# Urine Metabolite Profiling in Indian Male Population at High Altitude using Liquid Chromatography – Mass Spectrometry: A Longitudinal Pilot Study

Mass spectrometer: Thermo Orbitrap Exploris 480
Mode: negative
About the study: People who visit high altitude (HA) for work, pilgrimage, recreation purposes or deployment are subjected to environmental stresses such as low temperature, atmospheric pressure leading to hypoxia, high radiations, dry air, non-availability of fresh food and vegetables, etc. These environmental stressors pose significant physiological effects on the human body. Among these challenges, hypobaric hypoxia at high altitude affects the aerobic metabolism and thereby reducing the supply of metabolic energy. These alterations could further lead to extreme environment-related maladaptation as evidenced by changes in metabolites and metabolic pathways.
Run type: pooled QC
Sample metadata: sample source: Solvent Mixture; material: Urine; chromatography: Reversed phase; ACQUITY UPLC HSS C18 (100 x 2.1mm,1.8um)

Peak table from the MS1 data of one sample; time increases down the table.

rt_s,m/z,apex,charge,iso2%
276,202.1076,3.0e6,-,-
276,310.0413,2.9e6,-,-
276,199.0604,2.9e6,-,-
276,321.1054,2.8e6,-,-
276,306.9941,2.8e6,-,-
276,347.1332,2.7e6,1,-
276,675.2590,2.4e6,-,-
276,336.1187,2.3e6,-,-
276,281.1132,2.3e6,-,-
276,203.0818,2.2e6,-,-
276,424.1957,2.2e6,-,-
277,268.0815,1.2e7,1,-
277,570.1376,6.8e6,-,-
277,279.0532,6.0e6,-,-
277,139.0395,4.6e6,-,-
277,547.1580,3.6e6,-,-
277,377.0532,2.6e6,-,-
277,519.1269,2.5e6,-,-
277,387.1279,2.3e6,-,-
278,342.0815,1.6e7,1,-
278,324.0218,5.6e6,-,-
278,245.0115,4.8e6,-,-
278,214.1077,3.2e6,-,-
278,173.0812,3.1e6,-,-
278,327.1073,3.0e6,-,-
278,312.0713,2.8e6,-,-
278,302.0326,2.0e6,-,-
279,247.0271,1.3e7,1,-
279,253.1183,9.0e6,-,-
279,231.0864,7.7e6,-,-
279,383.0967,7.2e6,1,-
279,330.1658,4.8e6,-,-
279,242.9958,4.4e6,-,-
279,215.9964,3.9e6,-,-
279,335.1335,3.9e6,-,-
279,643.2330,3.5e6,-,-
279,241.1072,2.2e6,-,-
279,562.0851,1.8e6,-,-
279,259.9859,1.7e6,-,-
280,258.0431,1.3e7,1,-
280,373.0761,1.2e7,1,-
280,157.0500,9.6e6,-,-
280,229.1184,8.9e6,-,-
280,529.1178,7.7e6,1,-
280,139.0396,7.1e6,1,-
280,688.1348,5.7e6,1,-
280,197.8071,5.6e6,-,-
280,195.8100,4.8e6,-,-
280,219.9956,4.2e6,-,-
280,518.1130,4.1e6,-,-
280,327.0708,3.7e6,-,-
280,373.1123,2.9e6,-,-
280,194.0815,2.8e6,-,-
280,460.9811,1.9e6,-,-
281,225.0759,1.1e7,1,-
281,209.0672,8.3e6,-,-
281,291.0975,6.8e6,-,-
281,385.1124,5.8e6,-,-
281,436.1442,3.6e6,-,-
281,415.1592,3.3e6,-,-
281,199.8042,3.3e6,-,-
281,347.1696,3.1e6,1,-
281,426.1023,2.8e6,-,-
281,366.1212,2.5e6,-,-
281,484.0570,2.0e6,-,-
281,159.0656,1.9e6,-,-
281,313.0553,1.9e6,-,-
282,261.0869,1.6e7,1,-
282,279.0975,1.4e7,1,-
282,217.1073,9.5e6,1,-
282,219.0001,6.5e6,-,-
282,151.0395,6.4e6,-,-
282,345.0812,6.0e6,-,-
282,329.0801,4.1e6,-,-
282,318.0641,3.7e6,-,-
282,246.0795,3.0e6,-,-
282,391.2069,2.9e6,-,-
282,219.0043,2.7e6,-,-
282,331.0658,2.2e6,-,-
282,252.0866,2.1e6,-,-
283,215.0917,1.1e7,1,-
283,213.0760,1.0e7,1,-
283,272.0223,8.7e6,-,-
283,129.0553,8.5e6,-,-
283,718.1454,4.4e6,1,-
283,366.0814,3.2e6,-,-
283,248.0951,2.7e6,-,-
283,169.0863,2.6e6,-,-
283,151.0606,2.4e6,-,-
283,232.1180,2.1e6,-,-
283,374.1553,2.1e6,-,-
283,261.0426,2.1e6,-,-
283,345.1538,1.9e6,-,-
284,401.1436,1.2e7,1,-
284,246.9908,1.2e7,-,-
284,292.0849,8.8e6,-,-
284,234.0795,8.7e6,-,-
284,160.0397,7.7e6,-,-
284,340.0705,6.6e6,-,-
284,259.1288,5.2e6,-,-
284,212.0014,5.2e6,-,-
284,216.0868,4.8e6,-,-
284,395.0272,4.2e6,1,-
284,227.1029,3.4e6,-,-
284,226.0712,3.2e6,-,-
284,304.0848,3.1e6,-,-
284,198.0763,2.9e6,-,-
284,208.0606,2.9e6,-,-
284,487.1006,2.3e6,-,-
284,577.1329,1.9e6,-,-
284,116.0714,1.7e6,-,-
285,335.0971,1.1e7,1,-
285,403.1956,6.5e6,-,-
285,346.0587,4.5e6,-,-
285,331.1022,2.9e6,-,-
285,229.0708,2.3e6,-,-
285,329.0865,2.2e6,-,-
285,150.0555,1.8e6,-,-
286,203.0917,4.1e6,-,-
286,249.0570,3.6e6,-,-
286,510.0725,3.5e6,-,-
286,303.0168,3.3e6,-,-
286,197.0447,3.1e6,-,-
286,263.0219,2.5e6,-,-
286,227.0551,1.8e6,-,-
287,561.2102,4.9e6,-,-
287,175.0968,4.3e6,-,-
287,250.9679,4.1e6,-,-
287,217.0167,3.6e6,-,-
287,606.1474,3.5e6,-,-
287,270.0405,3.2e6,-,-
287,193.0346,2.3e6,-,-
287,587.1531,2.3e6,-,-
287,461.1758,2.0e6,-,-
287,157.0864,1.9e6,-,-
288,454.0906,1.6e7,1,-
288,189.0761,1.5e7,1,-
288,519.1066,1.1e7,-,-
288,497.1248,8.8e6,-,-
288,586.1212,8.8e6,1,-
288,153.0186,4.8e6,-,-
288,280.0852,4.6e6,-,-
288,391.1229,4.4e6,1,-
288,275.0219,3.4e6,-,-
288,422.0567,3.3e6,-,-
288,327.0708,2.6e6,-,-
288,258.0972,2.5e6,-,-
288,624.1944,1.9e6,-,-
288,334.0954,1.9e6,-,-
288,626.2101,1.8e6,-,-
289,337.0552,1.1e7,1,-
289,268.0273,8.0e6,-,-
289,401.1071,4.2e6,-,-
289,221.0115,3.9e6,-,-
289,517.0934,3.0e6,-,-
289,341.0858,2.9e6,-,-
289,604.1682,2.7e6,-,-
289,389.1437,2.1e6,-,-
290,115.0398,7.9e6,-,-
290,439.1340,7.0e6,1,-
290,288.0536,5.5e6,-,-
290,355.1019,5.4e6,1,-
290,502.1479,3.4e6,-,-
290,233.1021,3.3e6,-,-
290,364.1264,2.7e6,-,-
290,548.1534,2.7e6,-,-
290,333.1542,2.7e6,-,-
290,426.1170,2.2e6,-,-
290,399.0772,1.8e6,-,-
290,285.0604,8.1e6,1,-
290,254.1023,4.3e6,-,-
290,395.1541,2.8e6,-,-
290,214.1076,2.6e6,-,-
290,399.0374,2.6e6,-,-
290,201.0760,2.5e6,-,-
291,336.1188,1.5e7,1,-
291,233.0115,9.0e6,-,-
291,109.0292,6.4e6,-,-
291,423.0221,5.8e6,1,-
291,230.1024,4.9e6,-,-
291,318.1082,3.2e6,-,-
291,334.1317,2.9e6,-,-
291,307.1022,2.7e6,-,-
291,297.0539,2.7e6,1,-
291,259.1176,2.5e6,-,-
291,151.0606,2.4e6,-,-
291,415.1592,2.4e6,-,-
292,389.1073,1.1e7,1,-
292,261.0869,1.0e7,-,-
292,245.0115,1.0e7,1,-
292,279.0975,9.2e6,1,-
292,296.0620,6.4e6,-,-
292,177.0220,4.3e6,-,-
292,731.2347,2.6e6,1,-
292,277.0011,2.2e6,-,-
292,291.1073,1.9e6,-,-
292,394.1238,1.8e6,-,-
293,273.1445,1.5e7,1,-
293,671.1236,1.4e7,-,-
293,463.0533,1.2e7,1,-
293,243.1227,8.0e6,1,-
293,199.0968,7.0e6,-,-
293,182.0451,5.5e6,-,-
293,258.0430,4.2e6,-,-
293,179.0342,3.4e6,-,-
293,138.0556,2.8e6,-,-
293,144.0297,2.8e6,-,-
293,229.1184,2.7e6,-,-
293,222.0762,2.2e6,-,-
293,372.0921,2.2e6,-,-
293,405.2113,2.0e6,-,-
294,333.1179,1.4e7,1,-
294,597.2212,1.1e7,1,-
294,531.0727,7.7e6,1,-
294,554.1248,6.0e6,-,-
294,264.9835,4.9e6,-,-
294,591.1743,4.7e6,-,-
294,451.1451,4.3e6,-,-
294,161.0813,3.8e6,-,-
294,254.9992,3.6e6,-,-
294,687.2050,2.9e6,-,-
294,216.1232,2.7e6,-,-
294,417.1748,2.5e6,-,-
294,673.2261,2.1e6,-,-
294,451.0533,1.9e6,-,-
294,366.1212,1.8e6,-,-
295,113.0605,1.3e7,1,-
295,175.0241,1.0e7,-,-
295,638.1639,7.3e6,-,-
295,454.0906,6.4e6,-,-
295,581.1421,5.9e6,-,-
295,228.9802,5.2e6,-,-
295,409.0364,4.8e6,-,-
295,485.0673,4.7e6,1,-
295,261.0427,4.7e6,-,-
295,645.1944,3.9e6,-,-
295,303.0610,3.5e6,-,-
295,300.0171,2.7e6,-,-
295,365.1437,2.3e6,-,-
295,713.2204,1.8e6,-,-
296,211.0603,1.5e7,1,-
296,240.0503,1.1e7,-,-
296,242.9958,9.4e6,1,-
296,415.1228,8.5e6,1,-
296,341.0863,7.0e6,1,-
296,189.1125,5.8e6,-,-
296,307.0923,4.7e6,-,-
296,210.0399,4.3e6,-,-
296,113.0241,4.0e6,-,-
296,314.1596,3.6e6,-,-
296,171.0656,3.5e6,-,-
296,405.1748,2.5e6,-,-
296,667.1780,1.9e6,-,-
296,185.0812,1.9e6,-,-
297,500.1112,1.0e7,-,-
297,558.1229,9.5e6,1,-
297,215.0915,6.6e6,-,-
297,439.1339,5.7e6,1,-
297,357.1175,4.6e6,-,-
297,393.1319,3.4e6,-,-
297,321.1178,2.8e6,-,-
297,249.0870,2.2e6,-,-
297,300.0713,1.9e6,-,-
298,180.0117,9.4e6,-,-
298,309.0538,9.2e6,-,-
298,186.0553,7.8e6,-,-
298,325.0343,7.3e6,-,-
298,233.1020,6.7e6,-,-
298,264.0979,6.3e6,-,-
298,162.0224,5.0e6,-,-
298,228.0868,4.5e6,-,-
298,668.1992,3.2e6,1,-
298,221.0922,2.9e6,-,-
298,284.1240,2.1e6,-,-
299,401.1435,1.2e7,1,-
299,151.0395,1.1e7,-,-
299,324.0712,9.1e6,-,-
299,361.1488,9.0e6,-,-
299,289.0376,8.1e6,-,-
299,197.0083,6.1e6,-,-
299,395.1542,6.0e6,-,-
299,293.1230,5.8e6,-,-
299,145.0483,5.6e6,-,-
299,478.1366,5.2e6,-,-
299,241.1183,4.8e6,-,-
299,250.9679,3.0e6,-,-
299,317.1229,2.6e6,-,-
299,343.1019,2.5e6,-,-
299,289.1644,2.3e6,-,-
299,345.0812,1.8e6,-,-
301,377.1437,9.7e6,-,-
301,270.0066,9.6e6,-,-
301,245.0115,9.2e6,-,-
301,313.0552,9.0e6,-,-
301,379.0895,8.6e6,-,-
301,315.0709,8.2e6,-,-
301,230.1024,8.0e6,-,-
301,417.1384,6.2e6,-,-
301,265.9787,6.1e6,-,-
301,223.9594,5.9e6,-,-
301,316.1389,5.7e6,-,-
301,123.0448,4.7e6,-,-
301,216.9803,4.4e6,-,-
301,340.0657,4.1e6,-,-
301,240.9802,3.2e6,-,-
301,386.1078,2.8e6,-,-
301,349.1488,2.4e6,-,-
301,226.3903,8.4e6,-,-
301,382.0762,6.5e6,-,-
301,194.0451,4.6e6,-,-
301,348.1107,3.8e6,-,-
301,196.0429,3.7e6,-,-
301,160.0397,2.7e6,-,-
301,524.0779,2.7e6,-,-
301,291.0168,2.1e6,-,-
302,560.1056,1.3e7,-,-
302,251.0121,9.8e6,-,-
302,179.0473,8.9e6,-,-
302,413.0406,4.9e6,-,-
302,385.1122,4.1e6,-,-
302,214.0265,2.7e6,-,-
302,148.0399,2.7e6,-,-
303,226.3884,1.2e7,-,-
303,132.0449,1.2e7,-,-
303,291.0533,9.6e6,-,-
303,212.9982,7.7e6,-,-
303,373.0759,6.5e6,-,-
303,258.0067,5.2e6,-,-
303,293.1130,3.9e6,-,-
304,291.9579,1.0e7,-,-
304,446.9919,7.3e6,-,-
304,647.1376,6.2e6,-,-
304,189.0761,5.9e6,-,-
304,616.2043,5.8e6,-,-
304,274.9856,4.9e6,-,-
304,326.0328,3.8e6,-,-
304,306.1004,3.5e6,-,-
304,262.0056,3.0e6,-,-
304,292.0848,2.9e6,-,-
304,434.1286,2.9e6,-,-
304,630.1467,2.3e6,-,-
305,670.1721,1.5e7,1,-
305,248.0951,1.3e7,-,-
305,403.1954,5.8e6,-,-
305,590.1528,5.2e6,-,-
305,181.0499,4.2e6,-,-
305,658.1785,4.0e6,1,-
305,442.0366,3.9e6,-,-
305,572.1418,2.5e6,-,-
305,326.0869,2.5e6,-,-
305,423.2118,2.3e6,-,-
305,427.0058,2.2e6,-,-
305,519.1091,1.9e6,-,-
306,521.0849,7.9e6,-,-
306,672.0721,7.3e6,-,-
306,655.0454,7.0e6,-,-
306,211.0604,3.3e6,-,-
306,543.0362,3.0e6,-,-
306,139.0396,2.6e6,-,-
306,210.9936,1.9e6,-,-
306,173.0813,1.8e6,-,-
307,341.0863,1.6e7,1,-
307,399.0915,1.4e7,-,-
307,554.0950,1.3e7,-,-
307,612.1004,1.1e7,-,-
307,470.0676,7.9e6,-,-
307,175.0241,7.7e6,-,-
307,229.0166,3.8e6,-,-
307,538.0686,3.4e6,-,-
307,632.1632,3.2e6,-,-
307,345.0534,1.9e6,-,-
308,345.1539,1.1e7,1,-
308,303.1086,1.0e7,-,-
308,179.0342,9.4e6,-,-
308,568.1108,8.6e6,-,-
308,334.1316,7.4e6,1,-
308,256.9751,6.3e6,-,-
308,558.1628,6.3e6,-,-
308,197.9859,5.8e6,-,-
308,286.0743,4.6e6,-,-
308,652.1431,4.1e6,-,-
308,333.1541,4.1e6,-,-
308,129.0555,3.7e6,-,-
308,574.1575,3.5e6,-,-
308,172.0972,3.4e6,-,-
308,729.1258,3.3e6,-,-
308,618.1839,2.6e6,-,-
308,604.1679,2.1e6,-,-
308,177.0187,1.9e6,-,-
308,580.0743,1.8e6,-,-
309,569.1053,1.5e7,1,-
309,356.0971,1.0e7,1,-
309,658.2152,8.3e6,1,-
309,620.1564,7.5e6,1,-
309,614.1523,7.1e6,1,-
309,407.1476,6.7e6,-,-
309,243.9910,5.8e6,-,-
309,246.9907,5.8e6,-,-
309,426.0136,4.6e6,-,-
309,628.1317,4.5e6,-,-
